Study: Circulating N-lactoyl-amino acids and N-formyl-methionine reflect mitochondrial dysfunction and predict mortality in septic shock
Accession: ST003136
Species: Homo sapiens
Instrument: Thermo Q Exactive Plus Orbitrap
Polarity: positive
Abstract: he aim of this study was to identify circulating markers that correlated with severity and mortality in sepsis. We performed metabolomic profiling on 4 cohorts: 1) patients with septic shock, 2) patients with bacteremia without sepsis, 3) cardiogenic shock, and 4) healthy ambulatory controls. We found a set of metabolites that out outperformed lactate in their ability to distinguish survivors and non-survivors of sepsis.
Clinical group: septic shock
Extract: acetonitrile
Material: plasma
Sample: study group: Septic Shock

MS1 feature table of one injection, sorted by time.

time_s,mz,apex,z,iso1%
401,203.103,2.0e5,-,-
401,124.037,1.9e5,-,-
402,159.076,1.3e6,-,-
402,146.044,5.3e5,-,-
402,349.017,5.1e5,-,-
402,73.524,3.2e5,-,-
402,101.047,2.8e5,-,-
402,73.398,2.8e5,-,-
402,236.090,1.7e5,-,-
402,158.092,1.5e5,-,-
402,217.082,1.4e5,-,-
403,166.026,1.3e6,-,-
403,73.273,1.2e6,-,-
403,645.118,1.1e6,1,25
403,86.060,1.1e6,-,-
403,627.127,9.3e5,-,-
403,295.850,7.9e5,-,-
403,290.384,7.7e5,-,-
403,175.031,6.7e5,-,-
403,77.800,4.9e5,-,-
403,74.060,4.4e5,-,-
403,293.434,3.7e5,-,-
403,176.055,3.2e5,-,-
403,77.799,2.4e5,-,-
403,238.038,2.1e5,-,-
403,75.945,1.6e5,-,-
403,638.100,1.5e5,-,-
405,371.075,1.1e6,-,-
405,991.119,1.1e6,-,-
405,287.055,1.1e6,-,-
405,665.075,1.1e6,-,-
405,349.054,1.0e6,-,-
405,331.547,7.6e5,-,-
405,339.036,6.6e5,-,-
405,390.082,5.2e5,-,-
405,83.060,4.9e5,-,-
405,82.759,4.0e5,-,-
405,507.055,4.0e5,-,-
405,683.064,2.8e5,-,-
405,86.058,1.8e5,-,-
405,85.076,1.7e5,-,-
405,140.002,1.6e5,-,-
405,113.071,1.6e5,-,-
406,307.114,9.4e5,-,-
406,134.045,2.2e5,-,-
406,175.071,1.4e5,-,-
407,203.139,4.6e5,-,-
408,315.055,4.9e5,-,-
408,277.140,4.5e5,-,-
408,350.119,2.6e5,-,-
408,372.101,1.6e5,-,-
408,276.119,9.6e4,-,-
409,315.099,1.4e6,-,-
409,102.091,1.1e6,1,7
409,122.081,4.5e5,-,-
409,318.088,3.2e5,-,-
409,315.050,2.5e5,-,-
409,420.163,2.5e5,-,-
409,315.271,2.3e5,-,-
409,266.160,2.3e5,-,-
409,99.055,2.2e5,-,-
409,104.992,2.1e5,-,-
409,315.144,1.9e5,-,-
409,937.207,1.6e5,-,-
409,124.037,1.5e5,-,-
409,337.124,1.1e5,-,-
409,336.140,8.6e4,-,-
410,315.095,8.8e5,-,-
410,315.105,4.6e5,-,-
410,393.057,1.9e5,-,-
410,73.076,1.2e5,-,-
410,264.119,1.2e5,-,-
410,268.103,9.7e4,-,-
410,250.111,9.0e4,-,-
411,315.267,2.2e5,-,-
411,351.013,1.8e5,-,-
411,315.039,1.1e5,-,-
411,363.224,1.1e5,-,-
411,975.153,9.7e4,-,-
411,159.113,8.3e4,-,-
413,451.203,6.5e5,1,18
413,451.167,6.2e5,-,-
413,323.181,5.3e5,-,-
413,317.056,3.2e5,1,13
413,407.214,2.9e5,-,-
413,346.020,2.6e5,-,-
413,629.153,2.4e5,-,-
413,329.201,2.1e5,-,-
413,667.099,2.1e5,1,23
413,171.077,1.8e5,-,-
413,315.116,1.7e5,-,-
413,127.050,1.4e5,-,-
413,344.014,1.3e5,-,-
413,192.106,1.1e5,-,-
413,959.191,9.4e4,-,-
413,145.097,7.8e4,-,-
413,364.142,7.8e4,-,-
413,309.129,7.6e4,-,-
414,473.149,8.5e5,1,13
414,351.213,7.7e5,1,16
414,555.053,6.4e5,1,21
414,337.196,6.3e5,1,15
414,357.233,2.7e5,-,-
414,343.217,2.3e5,-,-
414,282.058,2.3e5,-,-
414,367.207,1.1e5,-,-
414,263.088,9.7e4,-,-
414,286.104,9.6e4,-,-
414,408.180,9.4e4,-,-
414,81.045,9.2e4,-,-
414,651.134,8.6e4,-,-
414,302.020,7.5e4,-,-
415,387.152,7.2e4,-,-
416,419.177,2.3e5,1,22
416,342.189,2.0e5,-,-
416,350.229,1.2e5,-,-
416,129.102,1.2e5,-,-
416,295.087,1.2e5,-,-
417,375.008,2.7e5,1,15
417,148.080,1.8e5,-,-
417,215.016,1.5e5,-,-
417,318.130,1.1e5,-,-
417,300.167,8.9e4,-,-
417,249.072,7.9e4,-,-
417,381.026,7.9e4,-,-
419,301.170,1.2e6,1,6
419,337.062,7.9e5,1,11
419,359.044,2.3e5,-,-
419,156.150,1.3e5,-,-
419,689.082,7.8e4,-,-
419,472.985,7.4e4,-,-
420,239.139,4.3e5,1,11
420,332.193,2.3e5,-,-
420,353.036,1.1e5,-,-
420,396.990,8.1e4,-,-
421,255.047,9.1e4,-,-
422,247.140,3.1e5,-,-
423,291.155,1.2e6,1,12
423,177.087,8.8e5,1,8
423,219.134,3.6e5,-,-
423,297.175,3.4e5,-,-
423,331.147,2.0e5,-,-
423,257.074,1.7e5,-,-
423,314.182,1.6e5,-,-
423,273.144,1.1e5,-,-
423,189.124,7.6e4,-,-
423,198.037,7.5e4,-,-
423,318.177,7.3e4,-,-
425,114.066,6.8e5,-,-
425,263.013,5.7e5,1,6
425,157.080,5.1e5,1,10
425,278.987,2.5e5,-,-
425,85.040,1.7e5,-,-
425,284.995,1.5e5,-,-
425,218.109,1.2e5,-,-
425,451.005,1.1e5,-,-
425,157.074,8.3e4,-,-
425,304.162,7.8e4,-,-
426,396.101,2.1e5,1,19
426,522.203,1.9e5,1,19
426,367.992,1.8e5,-,-
426,527.159,1.8e5,-,-
427,322.077,1.2e5,-,-
428,132.077,3.2e5,-,-
428,166.086,2.8e5,-,-
428,241.070,1.9e5,-,-
428,293.092,1.2e5,-,-
428,135.096,7.2e4,-,-
430,724.723,1.0e6,2,75
430,233.150,6.5e5,1,11
430,192.033,1.9e5,-,-
430,120.081,1.1e5,-,-
430,120.011,9.8e4,-,-
430,144.102,7.4e4,-,-
431,193.010,1.5e5,-,-
432,204.134,6.1e5,1,10
432,223.075,1.8e5,-,-
432,76.039,7.7e4,-,-
433,302.135,4.2e5,1,11
433,133.061,3.9e5,-,-
433,148.061,2.8e5,-,-
433,106.050,1.9e5,-,-
433,132.102,1.6e5,-,-
433,226.116,1.3e5,-,-
433,242.090,8.5e4,-,-
434,120.066,6.2e5,-,-
434,109.060,2.4e5,-,-
434,90.055,1.9e5,-,-
434,219.048,1.4e5,-,-
434,403.165,1.3e5,-,-
434,389.973,9.3e4,-,-
436,102.055,3.2e5,-,-
436,150.058,7.2e4,-,-
437,184.074,1.3e6,1,5
437,110.071,1.2e6,-,-
437,104.071,3.6e5,-,-
437,196.010,2.6e5,-,-
437,93.065,2.2e5,-,-
437,182.081,1.3e5,-,-
437,169.058,1.2e5,-,-
437,457.022,9.1e4,-,-
437,430.162,7.6e4,-,-
437,262.051,7.3e4,-,-
438,359.125,1.4e5,-,-
438,318.202,1.4e5,-,-
438,119.090,9.9e4,-,-
438,289.133,9.4e4,-,-
441,304.187,1.7e5,-,-
441,178.059,8.2e4,-,-
442,304.162,8.7e5,1,10
442,168.946,7.4e4,-,-
443,288.167,2.2e5,1,10
443,290.146,1.5e5,-,-
445,122.081,1.3e6,-,-
445,279.155,8.4e5,1,10
445,217.155,1.9e5,1,10
445,263.160,1.1e5,-,-
445,730.238,7.9e4,-,-
445,272.172,7.3e4,-,-
447,276.156,5.0e5,1,13
447,262.140,1.2e5,-,-
447,298.138,7.9e4,-,-
452,172.108,2.1e5,-,-
452,70.065,1.1e5,-,-
452,71.060,9.6e4,-,-
453,128.954,8.4e5,-,-
453,204.148,6.5e5,1,5
453,188.116,3.0e5,2,17
453,375.224,2.4e5,-,-
453,158.129,2.3e5,1,8
453,236.998,1.4e5,-,-
455,144.928,3.0e5,-,-
455,262.907,2.8e5,-,-
455,186.912,1.5e5,-,-
455,244.166,1.5e5,-,-
456,278.881,7.2e4,-,-
457,284.889,8.8e4,-,-
458,399.145,5.1e5,1,15
458,214.032,9.3e4,-,-
458,689.211,8.4e4,-,-
460,180.904,2.1e5,-,-
461,164.930,6.1e5,-,-
461,242.642,1.5e5,2,24
469,142.948,1.1e6,-,-
469,188.140,4.9e5,1,8
469,242.908,7.2e4,-,-
473,220.926,2.0e5,-,-
474,300.892,7.3e4,-,-
475,293.171,3.0e5,1,12
476,204.135,1.5e5,-,-
476,158.922,1.5e5,-,-
478,260.172,7.3e4,-,-
479,174.124,7.2e4,-,-
480,170.093,8.7e5,-,-
480,70.065,5.7e5,-,-
480,158.093,5.4e5,-,-
480,99.067,7.5e4,-,-
481,175.111,9.8e5,-,-
481,75.055,5.3e5,-,-
481,88.076,5.3e5,-,-
481,175.109,5.0e5,-,-
481,144.982,1.9e5,-,-
481,175.197,1.6e5,-,-
481,157.108,1.4e5,-,-
483,219.083,6.0e5,-,-
483,145.108,3.6e5,-,-
483,74.097,3.3e5,-,-
483,155.079,3.1e5,-,-
483,104.071,2.8e5,-,-
483,295.078,2.7e5,-,-
483,177.061,2.2e5,-,-
483,175.105,2.0e5,-,-
483,235.057,1.6e5,-,-
483,256.300,1.1e5,1,18
483,520.121,7.9e4,-,-
483,217.054,7.9e4,-,-
483,437.018,7.5e4,-,-
484,158.093,9.4e5,-,-
484,70.065,7.2e5,-,-
484,112.087,3.8e5,-,-
484,213.075,3.2e5,-,-
484,371.212,3.1e5,-,-
484,175.042,2.6e5,-,-
484,85.076,1.6e5,-,-
484,179.090,1.3e5,-,-
484,114.103,1.1e5,-,-
484,275.038,1.0e5,-,-
484,148.108,1.0e5,-,-
484,146.093,9.2e4,-,-
484,393.195,8.1e4,-,-
484,489.192,8.0e4,-,-
484,333.034,7.9e4,-,-
484,174.088,7.5e4,-,-
484,173.103,7.2e4,-,-
485,349.231,9.2e5,1,14
485,175.198,2.0e5,-,-
485,157.108,1.8e5,-,-
485,173.861,1.3e5,-,-
485,131.129,7.3e4,-,-
486,176.391,1.0e5,-,-
487,158.093,1.1e6,1,7
487,70.065,9.1e5,1,6
487,99.092,5.1e5,-,-
487,123.594,1.3e5,-,-
487,73.063,1.2e5,-,-
489,127.098,1.4e6,-,-
489,191.139,8.2e5,1,8
489,147.106,4.1e5,-,-
489,252.134,3.7e5,-,-
489,337.182,1.8e5,-,-
489,130.081,1.6e5,-,-
489,116.073,1.5e5,-,-
489,176.388,1.3e5,-,-
489,192.080,1.2e5,-,-
489,72.081,1.2e5,-,-
489,375.138,1.1e5,-,-
489,173.864,9.8e4,-,-
489,477.150,9.8e4,-,-
489,116.075,9.7e4,-,-
489,439.203,9.2e4,-,-
489,133.102,8.7e4,-,-
489,87.079,8.6e4,-,-
489,365.189,8.6e4,-,-
489,147.092,7.5e4,-,-
490,147.118,4.0e5,-,-
490,130.091,2.1e5,-,-
490,147.121,1.9e5,-,-
490,183.110,1.8e5,-,-
490,74.024,1.8e5,-,-
490,179.630,1.4e5,-,-
490,146.980,9.4e4,-,-
491,162.132,1.5e6,1,6
491,207.051,3.1e5,-,-
491,175.132,2.3e5,-,-
491,112.076,1.5e5,-,-
491,479.123,1.4e5,-,-
491,82.065,1.3e5,-,-
491,131.083,1.2e5,-,-
491,98.060,1.1e5,-,-
491,457.141,9.5e4,-,-
491,267.072,8.7e4,-,-
492,129.102,1.5e6,1,8
492,175.127,1.2e6,-,-
492,99.092,1.2e6,1,6
492,128.071,1.1e6,1,7
492,289.054,5.0e5,1,9
492,100.076,4.9e5,-,-
492,293.218,4.4e5,1,24
492,359.164,3.4e5,1,17
492,190.157,3.3e5,-,-
492,98.097,3.2e5,-,-
492,311.035,2.6e5,-,-
492,85.065,2.4e5,-,-
492,101.107,2.3e5,-,-
492,117.102,2.0e5,-,-
492,144.138,1.9e5,-,-
492,279.203,1.6e5,-,-
492,327.009,1.3e5,-,-
492,97.076,1.3e5,-,-
492,638.220,1.2e5,1,41
492,113.107,1.2e5,-,-
492,527.252,1.1e5,-,-
492,134.094,9.8e4,-,-
492,98.071,8.6e4,-,-
492,435.159,7.3e4,-,-
493,185.069,4.2e5,-,-
493,118.123,3.0e5,-,-
493,315.200,1.9e5,-,-
493,111.092,8.6e4,-,-
493,409.013,7.8e4,-,-
496,357.250,1.5e6,1,19
496,260.197,6.5e5,1,13
496,189.167,1.5e5,-,-
496,147.174,9.6e4,-,-
497,387.030,1.2e5,-,-
498,144.102,3.0e5,-,-
498,536.079,1.0e5,-,-
498,72.081,1.0e5,-,-
499,74.097,3.5e5,-,-
499,492.115,1.5e5,1,26
499,273.653,1.3e5,2,42
499,175.042,1.2e5,-,-
499,119.090,9.5e4,-,-
501,514.097,1.6e5,1,29
501,231.069,7.8e4,-,-
501,130.159,7.2e4,-,-
502,134.101,4.6e5,-,-
502,126.091,8.5e4,-,-
504,134.101,4.6e5,-,-
504,185.129,1.1e5,-,-
504,163.108,1.1e5,-,-
506,369.250,8.1e4,-,-
507,175.143,8.0e5,-,-
507,309.166,2.4e5,-,-
508,257.671,1.1e5,2,29
514,176.142,3.0e5,1,8
514,197.126,1.6e5,1,11
514,158.118,8.7e4,-,-
516,114.066,5.2e5,-,-
516,130.123,2.8e5,-,-
